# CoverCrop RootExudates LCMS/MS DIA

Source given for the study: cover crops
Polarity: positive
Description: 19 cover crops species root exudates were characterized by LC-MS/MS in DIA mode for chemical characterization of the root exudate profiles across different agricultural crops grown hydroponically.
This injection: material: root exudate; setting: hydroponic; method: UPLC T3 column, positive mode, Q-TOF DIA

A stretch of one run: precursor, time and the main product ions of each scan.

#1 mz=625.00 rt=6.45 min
strong (>30%): 160.076 240.175 252.176 254.191 258.222 270.222 385.121
medium (5-30%): 210.128 228.174 256.206 259.225 272.238 384.114 386.124

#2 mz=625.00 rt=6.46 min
strong (>30%): 160.076 240.175 252.175 254.191 256.207 258.222 270.222 385.121
medium (5-30%): 228.174 259.226 268.207 272.237 384.114 386.125

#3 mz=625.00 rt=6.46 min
strong (>30%): 160.076 240.176 252.175 254.192 258.222 270.222 385.122
medium (5-30%): 228.175 242.191 244.206 256.206 259.225 268.207 272.238

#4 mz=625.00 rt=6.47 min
strong (>30%): 160.076 240.175 254.191 258.222 270.222
medium (5-30%): 228.175 242.190 252.175 256.206 259.225 268.207 272.237 385.123 571.179

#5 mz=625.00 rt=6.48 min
strong (>30%): 160.076 240.175 254.191 258.223 270.222
medium (5-30%): 228.175 238.159 242.191 252.176 256.206 259.225 268.207 272.238 571.180

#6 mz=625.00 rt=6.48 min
strong (>30%): 160.076 240.175 254.191 258.222 270.222
medium (5-30%): 226.160 228.175 238.160 242.191 256.206 259.226 268.207 272.238 571.179

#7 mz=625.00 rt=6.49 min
strong (>30%): 160.076 228.175 240.175 254.191 258.222 270.222
medium (5-30%): 185.120 226.159 234.129 256.206 259.226 268.207 272.238 571.179

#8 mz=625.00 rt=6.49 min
strong (>30%): 160.076 226.159 228.175 240.176 254.191 256.206 258.222 270.222 272.238 455.226
medium (5-30%): 185.120 210.129 244.206 268.206

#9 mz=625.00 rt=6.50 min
strong (>30%): 160.076 228.175 240.175 254.191 258.222 270.222 272.237 455.226
medium (5-30%): 185.121 210.129 226.160 241.179 244.207 256.206

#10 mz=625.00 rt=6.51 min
strong (>30%): 160.076 228.174 240.175 244.206 254.191 256.207 258.222 270.222 272.238
medium (5-30%): 185.120 226.160 242.190 252.175 455.226

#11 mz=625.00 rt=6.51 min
strong (>30%): 160.076 240.175 244.207 254.191 256.206 258.223 270.222 272.237
medium (5-30%): 135.081 228.175 242.191 252.175 266.191 433.167

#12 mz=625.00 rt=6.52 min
strong (>30%): 160.076 240.176 242.191 244.207 254.191 256.207 258.223 270.222 272.238
medium (5-30%): 252.176 266.192 280.207 335.219 433.166

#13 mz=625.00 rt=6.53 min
strong (>30%): 160.076 240.175 244.207 254.191 256.207 258.222 270.222 272.238 280.207
medium (5-30%): 242.190 252.176 260.237 266.192 335.220

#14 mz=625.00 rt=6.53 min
strong (>30%): 160.076 240.175 244.207 252.175 254.191 256.207 258.222 260.237 270.222 272.238 280.207 461.144
medium (5-30%): 207.067 265.108

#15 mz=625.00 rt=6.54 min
strong (>30%): 160.076 244.207 252.175 254.191 256.206 258.222 270.222 272.238 280.206 461.142
medium (5-30%): 207.066 240.175 260.238 265.108

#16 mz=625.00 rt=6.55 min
strong (>30%): 160.076 244.207 252.175 254.191 256.207 258.222 270.222 272.238 280.207 461.142
medium (5-30%): 207.066 240.176 260.238 265.108

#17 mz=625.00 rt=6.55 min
strong (>30%): 160.076 207.066 240.175 242.191 244.207 252.176 254.191 256.207 258.222 265.108 270.223 272.238 280.207 461.143

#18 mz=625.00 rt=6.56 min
strong (>30%): 160.076 207.066 240.175 242.191 244.207 252.176 254.191 256.206 258.222 265.108 270.222 272.237 286.091 461.143

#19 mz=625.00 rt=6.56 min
strong (>30%): 160.076 207.066 240.175 242.191 244.206 254.192 256.206 258.222 265.108 270.223 272.238 286.091 461.143
medium (5-30%): 287.086

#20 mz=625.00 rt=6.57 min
strong (>30%): 160.076 242.191 254.192 257.107 258.222 270.222 272.238 461.143
medium (5-30%): 207.066 240.175 256.206 265.108 286.091 361.075

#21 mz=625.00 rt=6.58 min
strong (>30%): 160.076 242.191 254.192 257.107 258.222 270.222 272.238 461.143
medium (5-30%): 207.066 256.207 265.108 268.207 282.222 361.075

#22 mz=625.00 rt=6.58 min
strong (>30%): 160.076 242.191 254.192 257.107 258.223 265.108 270.222 272.238 282.222 461.143
medium (5-30%): 207.066 256.206 361.075 373.220

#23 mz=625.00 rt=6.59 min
strong (>30%): 160.076 207.066 242.191 254.192 257.107 258.223 265.108 270.223 272.238 282.223 373.220 461.142
medium (5-30%): 199.136 222.128

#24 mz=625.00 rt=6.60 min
strong (>30%): 160.076 207.066 222.129 242.191 252.175 254.193 257.107 258.222 265.108 270.223 272.238 282.223 373.220 461.143

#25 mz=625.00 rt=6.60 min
strong (>30%): 160.076 207.066 236.144 242.191 252.175 254.192 256.206 258.222 265.108 270.222 272.238 282.222 373.220 461.143

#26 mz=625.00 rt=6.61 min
strong (>30%): 160.077 236.144 242.191 252.176 254.192 256.207 258.223 265.109 270.223 272.239 282.223 373.221 461.144
medium (5-30%): 266.192

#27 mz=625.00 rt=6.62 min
strong (>30%): 160.076 236.144 240.175 242.191 252.175 254.191 256.206 258.222 266.191 270.222 272.238 373.220 461.143
medium (5-30%): 268.206

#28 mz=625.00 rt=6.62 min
strong (>30%): 160.077 240.175 242.191 254.192 256.206 258.222 266.191 270.222 272.238 461.144
medium (5-30%): 236.145 252.176 268.208 373.220

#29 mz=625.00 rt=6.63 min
strong (>30%): 160.076 240.175 242.191 254.191 256.207 258.222 266.192 270.222 272.238
medium (5-30%): 238.159 252.175 268.208 284.237 461.143

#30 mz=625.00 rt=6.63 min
strong (>30%): 160.076 238.160 240.175 242.191 254.191 256.207 258.223 266.192 270.222 272.238 284.238 397.202 461.143
medium (5-30%): 252.175

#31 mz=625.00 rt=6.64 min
strong (>30%): 160.076 240.175 242.191 254.192 256.207 258.222 266.192 268.207 270.222 272.238 284.238 397.202
medium (5-30%): 238.160 252.176

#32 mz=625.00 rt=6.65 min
strong (>30%): 160.076 242.191 254.192 258.223 270.222 272.238 397.203
medium (5-30%): 240.175 252.176 256.206 268.207 284.238 398.206 461.143

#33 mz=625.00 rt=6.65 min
strong (>30%): 160.076 270.222 272.238 397.202
medium (5-30%): 208.113 240.175 242.191 254.191 256.207 258.222 268.207 284.238 398.206 417.160

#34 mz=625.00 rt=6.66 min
strong (>30%): 160.076 208.113 254.191 270.223 272.238 397.203 417.161
medium (5-30%): 240.175 242.191 256.207 258.223 268.207 284.238 398.207

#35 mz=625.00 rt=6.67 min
strong (>30%): 160.076 208.113 254.191 258.222 270.222 272.238 397.203 417.161
medium (5-30%): 209.117 240.176 242.191 256.207 268.207 398.206

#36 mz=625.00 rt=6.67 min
strong (>30%): 160.076 208.113 254.191 270.223 272.238 397.202 417.161
medium (5-30%): 209.117 240.175 242.191 256.206 258.222 273.241 274.253

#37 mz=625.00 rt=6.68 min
strong (>30%): 160.076 208.113 254.192 270.223 272.238 397.203
medium (5-30%): 209.117 240.176 242.191 256.207 258.223 273.241 447.294 557.222

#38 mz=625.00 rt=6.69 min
strong (>30%): 160.076 208.113 242.191 270.223 272.238 397.203
medium (5-30%): 240.175 254.192 256.206 258.222 273.242 282.223 447.294 557.223

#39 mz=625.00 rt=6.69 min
strong (>30%): 160.076 208.113 240.175 242.191 254.191 258.222 270.222 272.238 282.223 447.294
medium (5-30%): 244.206 256.207 284.238 397.202

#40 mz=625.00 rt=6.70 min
strong (>30%): 160.076 199.136 208.113 240.175 242.191 244.206 254.192 256.207 258.222 270.223 272.238 284.238 447.294
medium (5-30%): 282.222

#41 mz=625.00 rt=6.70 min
strong (>30%): 160.076 199.136 208.113 240.176 242.191 244.207 254.191 258.222 270.222 272.238 447.294
medium (5-30%): 252.176 256.207 284.238

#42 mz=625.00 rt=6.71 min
strong (>30%): 160.076 199.136 242.191 270.223 272.238 447.294
medium (5-30%): 240.176 243.195 244.206 252.175 254.191 256.207 258.222 284.238

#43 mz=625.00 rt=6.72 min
strong (>30%): 160.076 199.136 242.191 254.191 268.207 270.222 272.238 447.294
medium (5-30%): 240.176 243.194 252.175 256.207 258.222 284.238

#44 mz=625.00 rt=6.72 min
strong (>30%): 160.077 199.136 242.191 254.192 258.222 268.207 270.222 272.238 284.238 447.294 476.224
medium (5-30%): 240.176 252.176 256.207

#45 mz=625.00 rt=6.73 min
strong (>30%): 160.076 242.191 256.207 258.222 268.207 270.222 272.238 447.294 476.223
medium (5-30%): 199.136 254.192 266.192 269.210 284.238

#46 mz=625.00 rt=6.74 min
strong (>30%): 160.076 242.191 268.207 270.222 272.238 447.294 476.224
medium (5-30%): 252.176 254.192 256.207 258.223 266.192 269.211 284.238

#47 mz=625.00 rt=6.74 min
strong (>30%): 160.076 242.192 254.192 256.207 258.222 268.207 270.222 272.238 284.238 447.293
medium (5-30%): 266.192 269.210 273.241 476.223

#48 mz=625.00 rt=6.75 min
strong (>30%): 160.076 242.191 254.191 256.206 258.222 268.207 270.222 272.238 284.238 447.293
medium (5-30%): 212.144 213.151 266.192 273.241

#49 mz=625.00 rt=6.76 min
strong (>30%): 160.076 212.144 213.151 242.191 254.191 272.238 284.238 447.294
medium (5-30%): 243.195 256.207 258.222 268.207 270.222 287.174

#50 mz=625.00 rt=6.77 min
strong (>30%): 212.144 213.151 242.191 272.238 284.238
medium (5-30%): 160.076 243.194 254.191 256.206 257.107 258.222 268.207 270.222 447.294

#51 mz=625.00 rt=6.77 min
strong (>30%): 212.144 242.191 254.191 272.238 284.238
medium (5-30%): 160.076 213.151 243.194 256.206 257.107 258.222 270.222 447.293 511.159

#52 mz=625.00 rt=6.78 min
strong (>30%): 160.076 212.144 242.191 254.191 258.222 272.238 284.238 511.158
medium (5-30%): 213.151 240.175 243.194 265.108 270.222 447.293

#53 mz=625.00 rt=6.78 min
strong (>30%): 160.076 242.191 254.191 258.222 265.108 272.238 284.238 511.158
medium (5-30%): 149.024 207.066 240.175 270.223 447.293 512.162

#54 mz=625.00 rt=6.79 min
strong (>30%): 242.191 254.191 258.222 265.107 272.238 511.158
medium (5-30%): 149.024 160.076 207.066 240.175 256.206 270.222 284.238 512.162

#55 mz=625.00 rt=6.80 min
strong (>30%): 254.191 258.223 265.108 272.238 511.158
medium (5-30%): 149.024 160.076 207.066 240.175 242.191 256.207 270.222 284.238 512.162

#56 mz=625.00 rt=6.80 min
strong (>30%): 160.076 242.191 254.191 256.206 258.222 265.108 272.238 284.238 511.158
medium (5-30%): 149.024 207.066 240.175 270.222 512.161

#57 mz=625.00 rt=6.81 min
strong (>30%): 160.076 242.191 254.191 256.206 258.222 265.108 270.222 272.238 284.238 511.158
medium (5-30%): 149.024 207.066 268.207 512.162

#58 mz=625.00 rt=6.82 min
strong (>30%): 160.076 242.191 254.191 256.206 258.222 265.107 270.222 272.238 284.238 511.158
medium (5-30%): 149.024 207.065 268.207 512.161

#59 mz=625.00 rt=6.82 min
strong (>30%): 160.076 207.065 254.191 256.206 258.222 265.107 272.237 284.237 511.157
medium (5-30%): 149.024 242.191 268.206 270.221 512.162

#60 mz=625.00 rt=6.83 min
strong (>30%): 160.076 207.066 254.191 265.107 272.238 284.238 511.158
medium (5-30%): 149.024 242.191 256.206 258.222 268.207 270.222 512.161

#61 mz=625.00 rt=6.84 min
strong (>30%): 160.076 207.066 242.191 254.191 265.107 272.238 284.237 511.158
medium (5-30%): 149.024 240.175 256.206 258.222 270.222 512.161

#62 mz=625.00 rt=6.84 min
strong (>30%): 160.076 185.120 207.065 240.175 242.191 254.191 256.206 258.222 265.108 270.222 272.238 284.238 511.158
medium (5-30%): 512.161

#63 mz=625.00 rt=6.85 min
strong (>30%): 160.076 185.120 207.066 240.175 240.233 242.191 254.191 256.206 258.222 270.222 272.238 284.238 511.158
medium (5-30%): 266.192

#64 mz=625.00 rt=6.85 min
strong (>30%): 160.076 185.120 240.175 240.233 242.191 254.191 256.207 258.222 270.222 272.238 274.274 284.238 511.158
medium (5-30%): 207.066

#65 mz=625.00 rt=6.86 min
strong (>30%): 160.076 185.120 242.191 272.238 274.274 511.158
medium (5-30%): 149.024 207.066 240.175 254.191 256.206 258.222 270.222 284.238

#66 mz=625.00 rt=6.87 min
strong (>30%): 149.024 242.191 272.238 274.274
medium (5-30%): 160.076 185.120 207.066 254.191 270.222 275.277 284.238 297.040 453.116 511.158

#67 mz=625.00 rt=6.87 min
strong (>30%): 149.023 207.066 272.238 274.275 297.040 355.082 453.116 511.158
medium (5-30%): 160.076 189.055 242.191 254.191 265.108 284.238

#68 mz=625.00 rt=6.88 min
strong (>30%): 149.024 189.055 207.066 272.238 274.274 297.040 355.082 453.116
medium (5-30%): 160.076 240.175 284.238 413.124 454.119 511.158

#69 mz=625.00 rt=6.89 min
strong (>30%): 149.024 207.066 272.238 297.040 355.082 453.116
medium (5-30%): 160.076 189.055 240.175 254.191 274.273 284.238 413.124 454.119

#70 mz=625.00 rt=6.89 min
strong (>30%): 149.024 207.066 272.238 297.040 355.082 453.116
medium (5-30%): 160.076 189.055 240.175 254.191 270.222 284.238 413.124 454.119

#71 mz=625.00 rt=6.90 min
strong (>30%): 149.024 160.076 207.066 240.175 254.191 272.238 284.238 297.040 355.081 453.116
medium (5-30%): 189.055 270.222 413.124 454.119

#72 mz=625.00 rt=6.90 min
strong (>30%): 149.024 160.076 207.066 240.175 254.191 256.206 270.222 272.238 284.238 286.253 297.040 355.082 453.116
medium (5-30%): 511.158

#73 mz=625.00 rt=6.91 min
strong (>30%): 149.024 160.076 207.066 240.175 242.191 254.191 256.206 270.222 272.238 284.238 286.253 297.040 453.116 511.158

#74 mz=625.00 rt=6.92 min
strong (>30%): 149.024 160.076 207.066 240.175 242.191 254.191 256.206 270.222 272.238 284.238 286.253 297.040 327.142 453.116

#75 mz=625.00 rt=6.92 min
strong (>30%): 149.024 160.076 207.066 240.175 242.191 254.191 256.207 258.222 272.238 284.237 286.253 297.040 327.142 453.116

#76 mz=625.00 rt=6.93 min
strong (>30%): 149.024 160.076 207.066 240.175 242.191 254.191 256.206 258.222 272.238 284.237 297.040 355.082 453.116
medium (5-30%): 327.142

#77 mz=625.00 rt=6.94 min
strong (>30%): 149.024 160.076 207.066 240.175 242.190 254.191 256.206 258.222 272.238 284.237 286.253 297.040 355.082 453.116

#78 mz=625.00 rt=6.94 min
strong (>30%): 149.024 160.076 207.066 240.175 242.191 254.191 256.206 258.222 270.222 272.238 284.238 286.253 297.040 453.116

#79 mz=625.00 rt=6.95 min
strong (>30%): 149.024 160.076 207.066 240.175 242.191 254.191 256.206 257.107 258.222 270.222 272.238 284.238 286.253 453.116

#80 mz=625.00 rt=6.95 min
strong (>30%): 149.024 160.076 240.175 254.191 257.107 258.223 272.238 284.238 286.254 453.116
medium (5-30%): 207.066 222.129 256.206 270.223

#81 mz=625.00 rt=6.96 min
strong (>30%): 149.024 160.076 222.128 240.175 254.191 257.107 258.222 272.238 284.238 286.253 453.116
medium (5-30%): 207.066 268.207 270.222

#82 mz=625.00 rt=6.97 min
strong (>30%): 100.112 160.076 222.128 225.196 240.175 254.191 257.108 258.222 268.207 270.222 272.238 284.238 286.254 453.116

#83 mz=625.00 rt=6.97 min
strong (>30%): 100.113 143.118 160.076 222.128 225.197 242.191 254.191 258.222 268.207 270.222 272.238 284.238 286.254
medium (5-30%): 257.108

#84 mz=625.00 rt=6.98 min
strong (>30%): 100.113 143.118 160.076 222.129 225.197 242.191 254.191 268.207 272.238 284.238 286.254
medium (5-30%): 240.175 258.222 270.222

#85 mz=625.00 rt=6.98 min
strong (>30%): 100.113 143.119 160.076 222.128 225.197 242.191 254.191 268.207 272.238 284.238 286.254
medium (5-30%): 258.222 270.221 358.136

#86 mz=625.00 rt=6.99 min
strong (>30%): 100.113 143.118 160.076 222.129 225.197 242.191 254.191 258.223 268.207 270.222 272.238 284.238 286.254 358.135

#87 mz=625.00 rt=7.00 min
strong (>30%): 160.076 222.128 225.197 240.175 242.190 254.191 258.224 268.207 270.222 272.238 284.238 286.253 358.135 485.180

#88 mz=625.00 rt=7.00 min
strong (>30%): 160.076 240.175 252.175 254.191 258.224 266.191 268.207 270.222 272.238 284.238 286.253 485.181
medium (5-30%): 225.197 274.253

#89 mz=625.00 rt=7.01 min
strong (>30%): 160.076 240.176 242.191 252.175 254.191 258.223 268.206 270.222 272.238 274.253 284.238 286.254 471.200 485.179

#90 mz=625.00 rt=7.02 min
strong (>30%): 160.076 240.175 252.175 254.191 270.222 272.238 284.238 286.254 377.166 471.200
medium (5-30%): 242.191 266.191 268.207 472.203

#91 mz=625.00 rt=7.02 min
strong (>30%): 160.076 240.175 242.191 252.175 254.191 270.225 272.238 284.238 286.254 377.165 471.199
medium (5-30%): 266.191 268.206 472.202
